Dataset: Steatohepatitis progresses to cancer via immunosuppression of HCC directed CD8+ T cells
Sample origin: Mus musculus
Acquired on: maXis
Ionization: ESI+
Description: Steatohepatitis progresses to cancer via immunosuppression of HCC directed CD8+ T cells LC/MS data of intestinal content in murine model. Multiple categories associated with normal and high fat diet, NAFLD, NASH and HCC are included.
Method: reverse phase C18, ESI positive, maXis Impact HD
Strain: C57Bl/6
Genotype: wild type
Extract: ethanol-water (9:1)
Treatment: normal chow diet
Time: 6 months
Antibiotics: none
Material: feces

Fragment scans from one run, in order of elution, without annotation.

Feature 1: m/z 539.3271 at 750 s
539.3275[10000]  537.5359[570]  537.3378[881]  536.4147[972]
523.4828[790]  522.4743[958]  500.2778[674]  499.2683[1270]
498.2824[2345]  497.2817[6284]  441.2112[648]  352.3200[440]
313.2721[531]  282.2816[1270]  264.2683[958]  258.2504[440]
202.1234[583]  99.0745[440]

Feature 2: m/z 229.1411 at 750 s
229.1401[10000]  211.1275[559]  204.0986[1259]  190.1142[909]
189.1215[664]  189.0692[385]  184.8830[734]  171.9252[804]
170.1263[1049]  163.9663[1818]  137.9556[734]  117.0507[1224]
115.9708[944]

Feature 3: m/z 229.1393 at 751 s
229.1418[10000]  212.2326[751]  211.1676[682]  204.1033[2115]
200.9693[751]  189.1149[922]  189.0845[648]  184.8891[546]
172.0825[717]  171.0873[717]  163.0972[922]  162.0919[990]
161.0211[887]  151.9928[785]  148.9745[444]  129.9676[887]
109.0953[1092]  107.0883[682]

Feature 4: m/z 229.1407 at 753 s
229.1402[10000]  227.1275[655]  204.1073[1459]  190.1176[595]
189.1159[625]  189.0824[1370]  186.9827[2500]  184.8980[923]
163.9623[1488]  162.0840[625]  145.9546[655]  144.9908[744]
142.9946[536]  90.9782[1577]

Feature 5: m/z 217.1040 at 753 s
217.1036[10000]  211.1694[1326]  198.9561[346]  197.9745[1153]
152.9454[750]  133.1009[750]  80.9471[346]

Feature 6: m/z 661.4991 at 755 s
661.5016[10000]  659.5671[409]  659.5327[401]  659.4722[676]
659.4327[550]  659.3696[260]  658.5062[550]  658.4632[810]
640.4782[401]  575.4431[253]  524.4717[379]  523.4973[661]
521.4763[260]  363.2437[884]  205.0844[245]  203.1953[245]
199.1496[253]  123.1193[431]

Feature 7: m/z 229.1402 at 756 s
229.1397[10000]  204.0954[563]  203.0860[762]  181.9779[729]
176.0942[828]  173.0688[729]  164.9615[894]  148.0885[695]
145.9508[563]  119.9671[1655]

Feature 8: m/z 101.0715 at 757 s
101.0712[10000]  98.0055[601]  89.0017[471]

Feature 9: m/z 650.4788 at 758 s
650.4791[7959]  648.5948[717]  648.5352[993]  648.4608[1874]
647.5238[3548]  647.4482[8087]  647.3741[1084]  646.5107[791]
562.4470[1195]  511.4557[1066]  510.4563[3162]  509.4540[10000]
469.3278[772]  299.2629[1066]  268.2609[956]  254.2434[1084]
240.2342[901]  211.2061[974]

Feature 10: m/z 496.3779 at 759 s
496.3788[7900]  494.3582[482]  493.3141[474]  481.3593[482]
453.3290[785]  235.1527[491]  234.1472[9106]  219.1197[564]
218.1147[1619]  217.1422[1603]  217.1167[1169]  216.1374[10000]
204.1008[466]  189.1085[1873]  188.1067[5518]  173.0852[597]
161.0932[646]  159.1053[499]

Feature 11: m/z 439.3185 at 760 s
439.3222[10000]  436.2530[995]  416.1934[576]  410.3320[602]
398.3504[812]  353.0245[707]  309.1422[916]  231.0652[524]
225.0934[576]  177.9859[707]  174.0965[524]  174.0260[837]
173.0197[5864]  172.1085[576]  167.0373[524]  143.0404[681]
137.0630[890]  81.0699[681]

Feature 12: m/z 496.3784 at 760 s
496.3777[10000]  453.3334[842]  235.1502[652]  234.1470[6426]
219.1219[378]  218.1169[583]  217.1397[1160]  216.1378[7871]
190.0865[620]  189.1110[469]  188.1070[2395]  145.1058[367]

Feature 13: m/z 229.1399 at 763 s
229.1394[10000]  187.0986[1104]  186.9762[2274]  184.8817[502]
163.9660[903]  163.0908[1104]  161.1112[803]  143.0722[803]
141.9284[1104]  127.0503[870]  123.1196[803]  119.9788[836]

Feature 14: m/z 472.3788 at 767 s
472.3835[1462]  469.3640[449]  217.1418[1792]  216.1371[10000]
202.1206[475]  201.1150[4963]  188.1068[507]  186.0893[406]
173.0857[602]  172.0743[865]

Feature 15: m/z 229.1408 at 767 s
229.1396[10000]  208.9113[528]  204.1042[2288]  190.1074[557]
186.9817[674]  181.9779[939]  148.0874[762]  141.9793[645]
131.0579[792]  119.9480[616]  90.9785[587]

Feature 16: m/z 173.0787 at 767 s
173.0788[10000]  133.9294[534]  130.0633[814]  109.0520[534]

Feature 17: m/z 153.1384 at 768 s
153.1395[10000]  113.1088[640]

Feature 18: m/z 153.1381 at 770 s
153.1383[10000]  111.0879[1042]

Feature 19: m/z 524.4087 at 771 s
524.4099[10000]  509.3805[471]  508.3775[1029]  480.3574[599]
464.3571[366]  438.2932[343]  410.2638[337]  400.2863[564]
339.2637[320]  326.2498[465]  324.2419[320]  282.1887[570]
268.1653[453]  256.1663[320]  255.1561[448]  254.1555[349]
218.1537[593]  202.1200[558]

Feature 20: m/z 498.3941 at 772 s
498.3909[626]  217.1404[1138]  216.1371[10000]  201.1147[3113]
188.1074[428]  173.0851[556]  172.0764[1057]

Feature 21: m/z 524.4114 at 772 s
524.4092[10000]  510.4164[402]  508.3837[580]  496.3891[636]
439.3159[457]  438.3087[502]  426.2957[848]  413.2841[580]
400.2856[446]  342.4238[446]  282.2845[614]  282.1855[457]
268.1642[457]  252.1362[804]  240.1338[457]  230.1566[859]
202.1251[804]  200.1070[391]

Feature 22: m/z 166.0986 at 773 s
166.0972[10000]  149.0818[917]  148.0896[1238]  125.0893[2432]
125.0732[1560]  124.0808[1835]  123.0919[1055]  115.9637[780]
83.0581[2477]

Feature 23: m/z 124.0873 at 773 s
124.0870[10000]  124.0406[1508]  124.0035[108]  123.0914[1539]
123.0706[121]

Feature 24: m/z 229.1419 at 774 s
229.1396[10000]  227.1284[495]  212.1283[707]  204.0962[389]
189.0736[954]  185.8880[989]  184.8884[671]  175.0953[1060]
143.0556[883]  119.9700[671]

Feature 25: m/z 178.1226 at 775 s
178.1198[10000]  136.9264[969]  119.0505[1860]  106.0643[892]
91.0554[892]

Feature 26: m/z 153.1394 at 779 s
153.1391[10000]  126.0628[743]  125.0723[345]  124.0872[743]

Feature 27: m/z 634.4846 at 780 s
634.4808[10000]  632.4695[6514]  631.4923[1067]  618.4421[1466]
494.4618[991]  493.4604[5010]  378.2760[1067]  364.2551[4438]
307.1498[838]  286.2510[933]  285.2404[4534]  272.2301[1733]
271.2252[7827]  266.2875[1181]  258.2201[1086]  233.1346[743]
165.0953[838]  150.1344[1047]

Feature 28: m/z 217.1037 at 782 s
217.1023[10000]  194.9518[688]  177.9542[492]  175.0865[820]
173.0680[820]  161.9693[590]  158.9428[361]  151.9364[688]
143.1201[853]  92.9035[688]  80.9486[820]

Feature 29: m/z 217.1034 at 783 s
217.1036[10000]  202.0809[857]  192.9613[1632]  189.0927[776]
175.1107[1388]  133.0195[449]  108.9838[816]

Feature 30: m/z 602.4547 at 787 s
602.4516[10000]  599.4567[436]  582.5486[287]  572.4049[414]
546.3782[326]  544.3837[276]  517.3477[376]  516.3473[403]
474.2939[470]  446.2596[304]  376.1885[624]  362.1673[342]
323.1485[713]  322.1407[1503]  321.1386[1171]  310.1386[315]
293.1380[624]  292.1321[304]

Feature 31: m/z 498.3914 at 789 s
498.3943[7832]  496.2967[561]  495.4068[421]  495.2874[612]
359.8941[433]  235.1522[1885]  234.1494[9707]  233.8157[497]
218.1144[1694]  217.1394[879]  216.1365[10000]  214.1221[561]
207.1080[535]  190.0867[1096]  189.1209[624]  188.1069[4062]
173.0793[815]  171.0849[599]

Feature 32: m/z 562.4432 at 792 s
562.4448[10000]  560.5145[1514]  560.4321[582]  559.5184[1665]
559.3928[1606]  550.4078[768]  549.4117[1118]  548.4097[4949]
504.3883[605]  308.1323[663]  295.1130[512]  259.0414[466]
256.0955[559]  217.1471[640]  203.1259[582]  202.1176[1467]
189.1131[489]  188.1092[582]

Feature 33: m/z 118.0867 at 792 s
118.1220[793]  118.0865[10000]  117.9629[1241]  116.9832[1069]

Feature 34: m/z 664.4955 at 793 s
662.5070[854]  661.4767[554]  611.4396[1946]  610.4362[1550]
594.4092[751]  524.4706[3053]  523.4727[10000]  332.1835[451]
325.2262[403]  268.2613[609]  211.2066[403]  137.1345[744]
97.1038[681]  95.0871[411]

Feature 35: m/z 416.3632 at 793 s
416.3640[10000]  414.3885[407]  389.7369[418]  261.1882[339]
218.1570[339]  205.1141[486]  204.1263[373]  191.1073[1345]
177.0910[701]  176.0850[475]  164.0781[418]  163.1187[373]
152.0816[1062]  151.0751[6416]  150.0658[1729]  149.0955[587]
143.0498[316]  123.0803[316]

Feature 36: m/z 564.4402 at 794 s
564.4415[10000]  562.4459[7275]  561.4005[349]  549.4118[661]
548.4091[3171]  521.3785[355]  520.3806[468]  438.3476[379]
334.2325[591]  264.2674[457]  217.1438[352]  202.1214[1083]

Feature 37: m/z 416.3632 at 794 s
416.3634[10000]  372.2310[367]  369.2262[301]  351.2405[340]
219.0832[301]  213.0609[393]  206.1259[589]  205.1222[301]
191.1473[327]  191.1079[550]  178.0887[393]  176.0735[380]
152.0796[877]  151.0761[6060]  150.0655[327]  123.0872[314]
122.0721[641]  111.0434[393]

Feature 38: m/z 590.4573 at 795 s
590.4557[10000]  588.4306[567]  587.5515[682]  587.4156[531]
577.4360[477]  576.4343[857]  575.4260[1002]  574.4267[2734]
548.3973[332]  322.1425[350]  310.3016[320]  294.1075[314]
217.1423[784]  203.1256[616]  202.1206[1804]  174.0891[422]
171.0887[308]  158.0606[441]

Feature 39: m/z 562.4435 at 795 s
562.4449[10000]  560.4915[305]  559.3829[190]  550.4237[145]
549.4146[797]  548.4082[1663]  534.3963[229]  521.3904[182]
520.3806[508]  504.3799[194]  468.4274[284]  334.2497[156]
334.2256[143]  217.1451[278]  203.1268[169]  202.1223[1004]
188.1066[340]  174.0960[143]

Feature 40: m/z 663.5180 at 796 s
663.5166[10000]  661.5173[1072]  660.5642[660]  660.4918[515]
660.4327[515]  611.4364[686]  610.4388[1519]  524.4764[1724]
523.4739[8887]  507.9153[369]  364.2495[412]  358.2841[395]
333.1779[378]  299.2571[866]  268.2642[900]  123.1169[395]

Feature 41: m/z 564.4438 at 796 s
564.4426[10000]  562.4453[4280]  549.4107[641]  548.4099[1926]
522.3898[173]  520.3834[470]  264.2704[531]  202.1225[1099]
174.0894[218]

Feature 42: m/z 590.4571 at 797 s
590.4580[10000]  576.4370[264]  575.4270[661]  574.4283[1584]
562.4217[110]  561.4172[103]  548.4036[165]  547.3995[168]
546.3990[290]  511.2831[89]  428.3174[99]  286.2154[92]
217.1452[325]  203.1254[211]  202.1217[668]  188.1055[378]
174.0900[201]  142.9355[82]

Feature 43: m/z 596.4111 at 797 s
596.4105[10000]  594.4667[793]  593.4711[2173]  513.3185[1061]
512.3181[2411]  512.2780[774]  444.2527[714]  428.3174[1825]
390.2057[685]  378.2037[536]  348.1603[1042]  334.1476[844]
323.1552[2183]  322.1436[1151]  286.2135[1995]  205.1059[1577]
204.1022[6240]  142.9370[565]

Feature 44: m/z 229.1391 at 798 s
229.1413[10000]  204.0988[649]  181.9732[995]  175.0996[779]
162.0998[1125]  160.0684[1212]  148.0872[866]  119.9777[1039]
97.0990[1255]

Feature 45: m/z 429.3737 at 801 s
429.3758[10000]  427.2981[1537]  363.3667[662]  275.2007[638]
262.1483[591]  256.1725[638]  251.0982[828]  216.1415[709]
205.1555[662]  205.1194[2222]  189.0901[615]  177.0897[1182]
166.0978[567]  165.0907[3831]  163.1124[567]  134.9850[756]
133.1032[662]  126.0662[685]

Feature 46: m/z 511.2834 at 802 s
511.2856[3201]  508.4922[538]  494.4976[565]  489.8009[538]
401.3051[428]  339.3518[428]  258.1261[414]  229.2468[510]
219.1494[455]  195.1212[414]  160.9438[1062]  142.9387[10000]
111.1198[400]

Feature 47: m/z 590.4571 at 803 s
590.4576[10000]  588.5070[499]  588.4532[1104]  587.5522[1225]
577.4425[541]  576.4407[2264]  575.4348[1567]  574.4232[1531]
548.4448[484]  519.3752[427]  511.2843[2151]  462.2893[555]
448.2912[584]  378.2037[442]  322.1461[584]  308.1232[1097]
294.1133[442]  142.9371[1553]

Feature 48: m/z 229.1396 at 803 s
229.1402[10000]  204.9946[912]  189.1249[541]  189.0773[854]
165.9613[997]  163.9620[912]  149.0720[598]  148.0854[627]
142.9751[1140]

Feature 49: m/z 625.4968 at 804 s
625.4979[10000]  623.5094[616]  623.4537[1797]  623.3582[842]
576.4344[440]  511.2370[389]  349.1710[616]  345.2366[603]
341.2555[364]  318.2086[603]  317.2058[402]  290.3466[364]
267.0069[553]  231.1265[452]  204.1413[490]  190.8975[377]
189.1627[364]  161.1287[389]

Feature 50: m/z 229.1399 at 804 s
229.1405[10000]  189.1062[305]  188.1193[736]  186.9786[914]
186.1041[432]  184.8863[990]  163.9664[1371]  157.0981[584]
147.0893[584]  119.9767[558]

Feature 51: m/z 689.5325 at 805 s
689.5320[10000]  687.5197[974]  687.4744[375]  686.7854[152]
686.5471[605]  686.4647[720]  685.5255[189]  550.4903[250]
549.4915[402]  523.4610[226]  415.2787[210]  365.2621[199]
364.3362[155]  353.2726[230]  347.2502[206]  225.2152[155]
184.0720[199]  120.9643[169]

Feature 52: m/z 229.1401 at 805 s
229.1407[10000]  211.1253[1066]  211.0903[901]  189.1161[1271]
189.0752[738]  186.9788[738]  149.0714[779]  148.0886[697]
146.0767[697]  145.9548[1558]  119.9629[1066]  117.9578[984]
116.9540[1025]

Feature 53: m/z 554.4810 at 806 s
554.4828[3992]  536.5019[942]  529.2961[1337]  513.2864[979]
512.2875[2034]  511.2816[4143]  344.2849[1111]  331.2743[1055]
330.2656[4766]  326.2715[3447]  313.2537[2542]  312.2520[10000]
282.2751[1036]  268.2643[1337]  237.2154[2749]  160.9492[1940]
142.9374[9756]  76.0402[3540]

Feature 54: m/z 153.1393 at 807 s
153.1383[10000]  152.1175[1520]

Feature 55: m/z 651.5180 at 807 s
651.5208[10000]  649.5353[591]  649.4898[695]  649.4247[190]
648.5083[416]  648.4235[167]  457.7249[123]  406.2693[219]
380.2063[141]  365.2643[145]  339.2501[152]  324.3428[134]
313.1815[126]  258.9325[152]  242.8695[149]  164.9234[134]
123.0963[134]  122.0756[134]

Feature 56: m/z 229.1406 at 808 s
229.1403[10000]  214.1024[428]  207.9711[486]  204.0975[1115]
202.8988[714]  186.9762[543]  184.8898[857]  148.0898[771]
145.9621[743]  119.9832[1400]  80.9452[1028]

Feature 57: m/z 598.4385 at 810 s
598.4405[10000]  596.4077[523]  596.3007[241]  595.3842[241]
556.4855[377]  555.4769[1097]  554.4747[2893]  370.2274[282]
356.2840[302]  356.2175[3369]  330.2611[533]  326.2570[267]
312.2537[1685]  237.2197[478]  120.0028[292]  106.0498[246]
97.0986[272]  76.0420[407]

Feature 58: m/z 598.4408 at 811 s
598.4397[10000]  596.4147[825]  596.3899[956]  595.5042[503]
595.4521[463]  595.4157[463]  577.5176[463]  555.4843[1046]
554.4790[1570]  551.5569[443]  370.2402[473]  357.2171[443]
356.2162[4387]  343.1989[503]  339.2942[483]  313.2611[483]
312.2513[3027]  238.2251[604]

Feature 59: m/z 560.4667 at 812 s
560.4667[10000]  558.5011[1337]  557.5214[576]  557.4455[784]
518.3515[645]  413.1879[622]  327.3421[968]  311.2695[760]
310.3033[2189]  299.3014[1106]  294.1148[553]  292.0580[599]
282.2780[1451]  275.2022[692]  266.1066[553]  262.2186[760]
225.1631[530]  153.0883[530]

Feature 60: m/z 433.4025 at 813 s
433.4004[10000]  431.3402[568]  431.2646[528]  431.1722[587]
317.7074[607]  298.1287[763]  295.2360[587]  275.0247[489]
264.1773[509]  245.9677[470]  215.1979[587]  177.1172[470]
166.0876[509]  165.0896[548]  165.0195[626]  111.0791[431]
111.0423[509]  85.1009[548]

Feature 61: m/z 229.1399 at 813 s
229.1411[10000]  215.1234[681]  213.1390[646]  190.1069[816]
189.1112[578]  184.8896[1293]  175.1010[714]  163.9657[578]
160.0828[544]  149.0667[919]  142.9926[884]  129.9649[816]
127.1320[408]  121.9717[952]  115.9650[884]

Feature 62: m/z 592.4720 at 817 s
592.4737[10000]  590.4589[2469]  589.5557[278]  589.4504[833]
578.4438[523]  577.4464[1189]  576.4404[1481]  549.4046[379]
548.4064[652]  512.2827[333]  310.3081[250]  308.1205[356]
295.1273[342]  294.1010[250]  202.1236[527]  177.0555[467]
173.0849[264]  142.9401[296]

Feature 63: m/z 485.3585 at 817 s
485.3597[10000]  483.5578[235]  483.2516[392]  482.7967[381]
458.0984[359]  426.3434[303]  413.3344[258]  411.3200[662]
378.2115[370]  229.1425[224]  177.1091[224]  122.0578[269]
120.0092[202]  119.0076[493]  118.9360[336]  115.9618[348]
102.1264[213]  95.0877[348]

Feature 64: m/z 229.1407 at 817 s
229.1399[10000]  211.1233[777]  186.9824[1068]  163.9659[518]
162.0957[906]  148.0832[745]  142.9877[906]  141.9847[679]
121.9801[842]  80.9480[583]

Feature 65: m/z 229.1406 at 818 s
229.1391[10000]  211.1235[406]  210.1123[584]  193.1623[584]
189.1115[660]  189.0657[432]  186.9776[710]  160.1372[863]
155.0889[762]  149.0680[635]  145.9543[1142]  82.9477[584]

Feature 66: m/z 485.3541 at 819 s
485.3554[10000]  471.3434[431]  467.2187[385]  460.2024[544]
448.8296[612]  443.0067[567]  425.3574[748]  408.3554[612]
385.2097[793]  269.8594[612]  264.0749[522]  260.1214[612]
228.1336[748]  188.1052[681]  178.0855[681]  177.1282[771]
119.0070[2654]  104.9903[499]

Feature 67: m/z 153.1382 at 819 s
153.1363[10000]  139.0712[1186]  106.0501[961]

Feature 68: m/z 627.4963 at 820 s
627.4944[10000]  625.4797[1191]  625.3806[163]  624.4793[244]
579.5744[143]  462.3010[124]  447.1243[128]  366.1988[190]
348.2572[429]  347.2560[1416]  345.2431[132]  343.2234[178]
338.1742[135]  325.2139[190]  325.1107[124]  293.9668[135]
245.2341[132]  78.9536[190]

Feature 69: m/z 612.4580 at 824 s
612.4564[10000]  610.4896[387]  610.4318[306]  610.3613[288]
609.4872[674]  609.4130[558]  569.5042[414]  568.4961[2190]
565.5595[674]  371.2279[216]  370.2321[2949]  344.2787[207]
337.1667[261]  327.2697[229]  326.2675[1367]  282.2852[270]
263.1573[944]  233.2288[234]

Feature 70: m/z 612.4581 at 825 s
612.4589[10000]  610.4217[407]  609.4897[574]  609.4258[882]
609.3374[449]  569.4960[423]  568.4939[1096]  565.5720[204]
548.5028[219]  371.2374[981]  370.2301[4514]  344.2778[209]
327.2602[282]  326.2695[1138]  263.1581[872]  233.2222[198]
107.0798[198]  76.0400[360]

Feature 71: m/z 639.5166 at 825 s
639.5163[10000]  637.9292[186]  637.5625[2349]  637.4935[192]
636.4977[198]  423.3167[192]  415.2807[279]  413.3863[242]
357.2771[743]  353.2620[180]  310.2996[198]  265.1747[186]
216.1367[694]  204.1399[211]  180.1053[192]  173.0831[328]
164.9194[421]  109.1012[186]

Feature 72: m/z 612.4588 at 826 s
612.4555[10000]  610.4879[395]  610.4181[642]  609.4297[1785]
602.4547[471]  569.5023[642]  568.4948[836]  568.4530[330]
565.5558[336]  511.4143[283]  472.3867[306]  371.2370[1042]
370.2324[4316]  344.2925[271]  326.2584[736]  264.1652[500]
263.1617[577]  251.2350[336]

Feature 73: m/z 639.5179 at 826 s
639.5172[10000]  637.6839[203]  637.5648[1183]  636.4993[661]
629.1376[211]  624.4283[283]  608.5024[203]  450.2991[211]
424.3324[203]  423.3199[465]  421.9246[232]  382.6788[218]
353.2661[203]  217.1394[203]  216.1382[378]  155.9359[232]
146.0195[196]  144.0766[305]

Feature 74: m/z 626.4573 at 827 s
626.4567[3372]  586.4301[886]  530.3773[470]  474.3111[689]
409.3097[1514]  366.2063[422]  319.2229[464]  310.1457[544]
217.1426[2418]  216.1374[10000]  202.1210[1152]  201.1135[4243]
191.1090[451]  188.1095[534]  174.0848[573]
